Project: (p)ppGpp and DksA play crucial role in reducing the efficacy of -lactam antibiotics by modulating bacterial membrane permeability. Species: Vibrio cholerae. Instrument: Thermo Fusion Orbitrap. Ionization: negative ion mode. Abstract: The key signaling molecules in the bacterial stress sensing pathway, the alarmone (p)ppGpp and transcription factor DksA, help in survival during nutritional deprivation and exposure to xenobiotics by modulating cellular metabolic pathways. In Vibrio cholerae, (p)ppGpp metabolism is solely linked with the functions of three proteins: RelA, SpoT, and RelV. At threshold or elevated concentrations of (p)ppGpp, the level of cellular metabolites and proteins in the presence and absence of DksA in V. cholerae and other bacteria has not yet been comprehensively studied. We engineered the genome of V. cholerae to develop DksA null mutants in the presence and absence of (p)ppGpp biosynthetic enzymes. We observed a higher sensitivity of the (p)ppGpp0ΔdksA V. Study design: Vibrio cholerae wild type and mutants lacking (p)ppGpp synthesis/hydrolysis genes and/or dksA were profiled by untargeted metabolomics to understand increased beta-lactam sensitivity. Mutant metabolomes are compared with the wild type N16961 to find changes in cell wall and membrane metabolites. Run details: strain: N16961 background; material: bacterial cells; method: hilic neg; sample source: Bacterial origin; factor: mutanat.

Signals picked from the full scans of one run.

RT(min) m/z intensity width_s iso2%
6.29 462.922 2.5e4 9 -
6.29 402.995 2.4e4 16 -
6.29 308.978 1.9e4 11 -
6.29 320.110 1.8e4 9 -
6.29 268.994 1.7e4 7 -
6.29 288.997 1.5e4 11 -
6.29 349.018 1.3e4 11 -
6.29 341.026 1.2e4 16 -
6.29 252.999 1.2e4 7 -
6.29 393.044 1.1e4 12 -
6.29 560.079 1.1e4 9 -
6.29 241.012 8.0e3 11 -
6.29 304.924 7.6e3 7 -
6.29 396.954 6.4e3 11 -
6.29 400.006 5.4e3 11 -
6.32 415.005 4.4e4 9 -
6.32 324.973 3.9e4 16 -
6.32 424.966 2.5e4 9 -
6.32 296.978 2.0e4 14 -
6.32 228.028 1.5e4 30 -
6.32 426.058 1.4e4 7 -
6.32 366.960 1.4e4 9 -
6.32 310.958 1.4e4 7 -
6.32 582.075 1.2e4 7 -
6.32 358.948 1.2e4 9 -
6.32 560.899 1.2e4 7 -
6.32 294.963 1.2e4 9 -
6.32 354.984 1.2e4 11 -
6.32 601.139 1.1e4 14 -
6.32 214.012 1.1e4 11 -
6.32 654.985 1.0e4 12 -
6.32 342.984 1.0e4 14 -
6.32 549.063 9.9e3 9 -
6.32 116.983 8.9e3 9 -
6.32 95.025 7.6e3 50 -
6.32 401.216 6.4e3 11 -
6.32 245.007 6.2e3 12 -
6.32 299.136 6.0e3 7 -
6.35 161.045 5.8e4 12 -
6.35 590.909 5.0e4 11 -
